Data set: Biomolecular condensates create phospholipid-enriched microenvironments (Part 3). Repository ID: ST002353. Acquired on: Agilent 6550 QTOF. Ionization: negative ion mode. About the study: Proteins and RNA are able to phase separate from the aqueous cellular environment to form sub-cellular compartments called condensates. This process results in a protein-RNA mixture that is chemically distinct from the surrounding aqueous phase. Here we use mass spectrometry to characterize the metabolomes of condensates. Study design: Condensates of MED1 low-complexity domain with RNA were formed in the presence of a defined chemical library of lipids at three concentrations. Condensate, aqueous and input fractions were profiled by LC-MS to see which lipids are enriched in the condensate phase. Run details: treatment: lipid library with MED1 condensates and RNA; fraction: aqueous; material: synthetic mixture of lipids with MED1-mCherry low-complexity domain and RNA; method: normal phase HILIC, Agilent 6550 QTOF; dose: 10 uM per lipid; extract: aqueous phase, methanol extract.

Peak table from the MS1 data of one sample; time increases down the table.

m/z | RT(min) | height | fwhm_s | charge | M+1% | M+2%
265.109 | 8.60 | 6.9e3 | 16 | - | - | -
215.092 | 8.60 | 6.7e3 | 8 | - | - | -
223.008 | 8.60 | 6.4e3 | 10 | - | - | -
367.213 | 8.60 | 6.1e3 | 15 | - | - | -
380.018 | 8.60 | 6.0e3 | 12 | - | - | -
338.017 | 8.60 | 5.8e3 | 7 | - | - | -
454.014 | 8.60 | 5.8e3 | 11 | - | - | -
403.064 | 8.60 | 5.7e3 | 6 | - | - | -
331.038 | 8.61 | 2.5e4 | 11 | - | - | -
182.989 | 8.61 | 1.6e4 | 69 | - | - | -
348.903 | 8.61 | 1.5e4 | 19 | - | - | -
409.003 | 8.61 | 1.2e4 | 53 | - | - | -
115.076 | 8.61 | 9.9e3 | 19 | - | - | -
92.996 | 8.61 | 9.3e3 | 19 | - | - | -
403.010 | 8.61 | 9.2e3 | 20 | - | - | -
357.017 | 8.61 | 9.1e3 | 14 | - | - | -
393.020 | 8.61 | 9.0e3 | 6 | - | - | -
655.420 | 8.61 | 8.6e3 | 19 | - | - | -
355.008 | 8.61 | 8.5e3 | 14 | - | - | -
131.945 | 8.61 | 8.5e3 | 16 | - | - | -
377.004 | 8.61 | 8.2e3 | 12 | - | - | -
267.233 | 8.61 | 7.2e3 | 16 | - | - | -
314.019 | 8.61 | 6.3e3 | 13 | - | - | -
324.919 | 8.61 | 6.3e3 | 10 | - | - | -
432.018 | 8.61 | 6.2e3 | 14 | - | - | -
281.069 | 8.61 | 6.1e3 | 5 | - | - | -
236.141 | 8.63 | 1.8e4 | 67 | - | - | -
116.072 | 8.63 | 1.4e4 | 7 | - | - | -
238.982 | 8.63 | 1.2e4 | 42 | - | - | -
351.048 | 8.63 | 1.2e4 | 7 | - | - | -
374.897 | 8.63 | 1.1e4 | 16 | - | - | -
235.923 | 8.63 | 1.1e4 | 19 | - | - | -
295.158 | 8.63 | 1.1e4 | 20 | - | - | -
278.184 | 8.63 | 9.4e3 | 19 | - | - | -
980.019 | 8.63 | 8.5e3 | 17 | - | - | -
185.117 | 8.63 | 8.2e3 | 16 | - | - | -
375.016 | 8.63 | 8.1e3 | 18 | - | - | -
201.113 | 8.63 | 8.1e3 | 14 | - | - | -
430.835 | 8.63 | 8.0e3 | 5 | - | - | -
456.807 | 8.63 | 8.0e3 | 12 | - | - | -
297.243 | 8.63 | 8.0e3 | 16 | - | - | -
257.139 | 8.63 | 7.9e3 | 17 | - | - | -
306.908 | 8.63 | 7.4e3 | 17 | - | - | -
350.013 | 8.63 | 7.4e3 | 15 | - | - | -
406.160 | 8.63 | 7.2e3 | 15 | - | - | -
115.040 | 8.63 | 6.9e3 | 14 | - | - | -
634.059 | 8.63 | 6.8e3 | 12 | - | - | -
254.993 | 8.63 | 6.6e3 | 10 | - | - | -
339.196 | 8.65 | 9.5e3 | 20 | - | - | -
208.935 | 8.65 | 8.8e3 | 10 | - | - | -
224.020 | 8.65 | 7.9e3 | 18 | - | - | -
358.053 | 8.65 | 7.8e3 | 17 | - | - | -
333.023 | 8.65 | 7.7e3 | 10 | - | - | -
34.968 | 8.65 | 7.5e3 | 11 | - | - | -
197.155 | 8.65 | 7.4e3 | 16 | - | - | -
412.840 | 8.65 | 7.3e3 | 4 | - | - | -
276.046 | 8.66 | 3.1e4 | 16 | - | - | -
336.897 | 8.66 | 1.2e4 | 10 | - | - | -
356.010 | 8.66 | 1.1e4 | 7 | - | - | -
358.020 | 8.66 | 1.1e4 | 7 | - | - | -
369.009 | 8.66 | 1.0e4 | 18 | - | - | -
281.248 | 8.66 | 9.5e3 | 17 | - | - | -
203.002 | 8.66 | 9.4e3 | 7 | - | - | -
352.862 | 8.66 | 8.3e3 | 7 | - | - | -
308.188 | 8.68 | 9.2e3 | 19 | - | - | -
372.866 | 8.68 | 7.0e3 | 4 | - | - | -
294.982 | 8.70 | 1.1e4 | 39 | - | - | -
147.030 | 8.71 | 1.6e4 | 13 | - | - | -
401.999 | 8.71 | 1.3e4 | 7 | - | - | -
382.019 | 8.73 | 1.3e4 | 19 | - | - | -
525.142 | 8.75 | 3.8e4 | 8 | - | - | -
284.048 | 8.75 | 3.4e4 | 10 | - | - | -
243.087 | 8.75 | 3.0e4 | 12 | - | - | -
244.057 | 8.75 | 1.5e4 | 14 | - | - | -
516.092 | 8.75 | 1.1e4 | 10 | - | - | -
174.088 | 8.76 | 2.8e4 | 22 | - | - | -
441.249 | 8.78 | 2.5e4 | 11 | - | - | -
326.993 | 8.78 | 1.3e4 | 46 | - | - | -
324.026 | 8.78 | 1.1e4 | 36 | - | - | -
275.088 | 8.78 | 1.1e4 | 18 | - | - | -
418.026 | 8.79 | 1.2e4 | 26 | - | - | -
159.067 | 8.81 | 3.4e4 | 29 | - | - | -
455.756 | 8.81 | 2.3e4 | 13 | 2 | 51 | -
243.062 | 8.81 | 2.1e4 | 9 | - | - | -
854.361 | 8.81 | 1.1e4 | 8 | - | - | -
282.032 | 8.81 | 9.9e3 | 27 | - | - | -
462.064 | 8.83 | 3.1e4 | 10 | - | - | -
201.077 | 8.83 | 1.4e4 | 12 | - | - | -
131.008 | 8.83 | 1.2e4 | 28 | - | - | -
121.030 | 8.83 | 1.1e4 | 59 | - | - | -
464.023 | 8.85 | 2.7e4 | 10 | 1 | 41 | -
207.028 | 8.85 | 2.0e4 | 5 | - | - | -
518.107 | 8.85 | 1.7e4 | 12 | - | - | -
729.201 | 8.85 | 1.5e4 | 6 | - | - | -
93.034 | 8.85 | 1.3e4 | 6 | - | - | -
541.052 | 8.85 | 1.3e4 | 5 | - | - | -
427.092 | 8.85 | 1.2e4 | 5 | - | - | -
753.467 | 8.85 | 9.9e3 | 5 | - | - | -
460.084 | 8.85 | 9.9e3 | 7 | - | - | -
131.945 | 8.85 | 9.8e3 | 26 | - | - | -
88.040 | 8.86 | 3.6e4 | 17 | - | - | -
552.076 | 8.86 | 2.8e4 | 9 | - | - | -
452.124 | 8.86 | 1.5e4 | 8 | - | - | -
208.025 | 8.86 | 1.3e4 | 16 | - | - | -
204.017 | 8.86 | 1.0e4 | 11 | - | - | -
172.035 | 8.86 | 8.1e3 | 5 | - | - | -
218.992 | 8.86 | 7.9e3 | 6 | - | - | -
61.988 | 8.88 | 3.9e4 | 115 | - | - | -
161.045 | 8.88 | 2.5e4 | 9 | - | - | -
156.030 | 8.88 | 1.8e4 | 10 | - | - | -
338.118 | 8.88 | 1.4e4 | 9 | - | - | -
616.058 | 8.88 | 1.3e4 | 61 | - | - | -
261.033 | 8.88 | 1.3e4 | 12 | - | - | -
321.006 | 8.88 | 1.1e4 | 5 | - | - | -
418.075 | 8.88 | 1.1e4 | 26 | - | - | -
191.999 | 8.88 | 9.6e3 | 14 | - | - | -
210.932 | 8.89 | 9.4e3 | 11 | - | - | -
231.003 | 8.89 | 8.8e3 | 5 | - | - | -
127.002 | 8.89 | 8.3e3 | 23 | - | - | -
376.026 | 8.89 | 8.2e3 | 5 | - | - | -
299.012 | 8.89 | 6.6e3 | 9 | - | - | -
226.008 | 8.89 | 6.1e3 | 6 | - | - | -
230.015 | 8.89 | 5.9e3 | 13 | - | - | -
173.047 | 8.91 | 2.7e4 | 9 | - | - | -
245.078 | 8.91 | 2.5e4 | 8 | - | - | -
156.004 | 8.91 | 2.0e4 | 75 | - | - | -
302.999 | 8.91 | 1.4e4 | 52 | - | - | -
180.991 | 8.91 | 1.2e4 | 63 | - | - | -
508.049 | 8.91 | 1.0e4 | 26 | - | - | -
333.027 | 8.91 | 9.5e3 | 7 | - | - | -
41.998 | 8.91 | 7.7e3 | 12 | - | - | -
199.016 | 8.91 | 7.4e3 | 7 | - | - | -
383.975 | 8.91 | 7.3e3 | 7 | - | - | -
302.014 | 8.91 | 6.9e3 | 6 | - | - | -
523.012 | 8.91 | 5.8e3 | 9 | - | - | -
204.067 | 8.93 | 1.6e4 | 12 | - | - | -
157.001 | 8.93 | 1.5e4 | 62 | - | - | -
115.077 | 8.93 | 1.1e4 | 26 | - | - | -
285.003 | 8.93 | 1.0e4 | 24 | - | - | -
92.996 | 8.93 | 9.4e3 | 23 | - | - | -
128.036 | 8.93 | 8.8e3 | 9 | - | - | -
113.926 | 8.93 | 8.5e3 | 18 | - | - | -
270.252 | 8.93 | 8.4e3 | 24 | - | - | -
709.090 | 8.93 | 7.8e3 | 20 | - | - | -
242.112 | 8.93 | 7.1e3 | 23 | - | - | -
267.233 | 8.93 | 7.0e3 | 22 | - | - | -
368.016 | 8.93 | 6.8e3 | 21 | - | - | -
505.016 | 8.93 | 6.8e3 | 20 | - | - | -
112.937 | 8.93 | 6.7e3 | 16 | - | - | -
281.008 | 8.93 | 6.7e3 | 14 | - | - | -
461.017 | 8.93 | 6.4e3 | 8 | - | - | -
475.017 | 8.93 | 6.2e3 | 11 | - | - | -
101.061 | 8.94 | 1.4e4 | 66 | - | - | -
210.006 | 8.94 | 1.3e4 | 14 | - | - | -
257.078 | 8.94 | 1.2e4 | 8 | - | - | -
301.024 | 8.94 | 9.6e3 | 8 | - | - | -
196.032 | 8.94 | 9.4e3 | 8 | - | - | -
139.999 | 8.94 | 8.5e3 | 22 | - | - | -
331.016 | 8.94 | 8.3e3 | 8 | - | - | -
269.002 | 8.94 | 8.2e3 | 14 | - | - | -
137.999 | 8.94 | 7.6e3 | 20 | - | - | -
242.221 | 8.94 | 7.3e3 | 18 | - | - | -
378.018 | 8.94 | 7.3e3 | 20 | - | - | -
287.009 | 8.94 | 7.1e3 | 13 | - | - | -
472.950 | 8.94 | 7.0e3 | 5 | - | - | -
367.214 | 8.94 | 5.7e3 | 5 | - | - | -
118.051 | 8.96 | 2.0e4 | 9 | - | - | -
374.983 | 8.96 | 1.9e4 | 8 | - | - | -
358.007 | 8.96 | 1.7e4 | 12 | - | - | -
359.004 | 8.96 | 1.5e4 | 55 | - | - | -
548.944 | 8.96 | 1.5e4 | 10 | - | - | -
306.000 | 8.96 | 1.5e4 | 14 | - | - | -
420.013 | 8.96 | 1.1e4 | 11 | - | - | -
146.989 | 8.96 | 1.0e4 | 26 | - | - | -
709.009 | 8.96 | 8.4e3 | 8 | - | - | -
707.009 | 8.96 | 8.2e3 | 11 | - | - | -
452.875 | 8.96 | 7.4e3 | 9 | - | - | -
209.010 | 8.96 | 6.8e3 | 5 | - | - | -
221.020 | 8.96 | 6.7e3 | 13 | - | - | -
367.013 | 8.98 | 1.6e4 | 24 | - | - | -
376.986 | 8.98 | 1.5e4 | 11 | - | - | -
434.862 | 8.98 | 1.4e4 | 26 | - | - | -
219.101 | 8.98 | 1.0e4 | 20 | - | - | -
273.090 | 8.98 | 1.0e4 | 11 | - | - | -
550.941 | 8.98 | 9.9e3 | 6 | - | - | -
343.022 | 8.98 | 9.4e3 | 4 | - | - | -
405.019 | 8.98 | 8.7e3 | 8 | - | - | -
248.025 | 8.98 | 8.4e3 | 9 | - | - | -
273.013 | 8.98 | 8.0e3 | 15 | - | - | -
268.013 | 8.98 | 6.8e3 | 8 | - | - | -
241.006 | 8.98 | 6.7e3 | 8 | - | - | -
403.016 | 8.99 | 2.0e4 | 21 | - | - | -
175.995 | 8.99 | 1.9e4 | 13 | - | - | -
176.997 | 8.99 | 1.7e4 | 25 | - | - | -
251.094 | 8.99 | 9.7e3 | 16 | - | - | -
177.995 | 8.99 | 9.5e3 | 7 | - | - | -
455.008 | 8.99 | 9.3e3 | 27 | - | - | -
423.012 | 8.99 | 8.8e3 | 21 | - | - | -
408.997 | 8.99 | 8.7e3 | 7 | - | - | -
140.986 | 8.99 | 7.4e3 | 12 | - | - | -
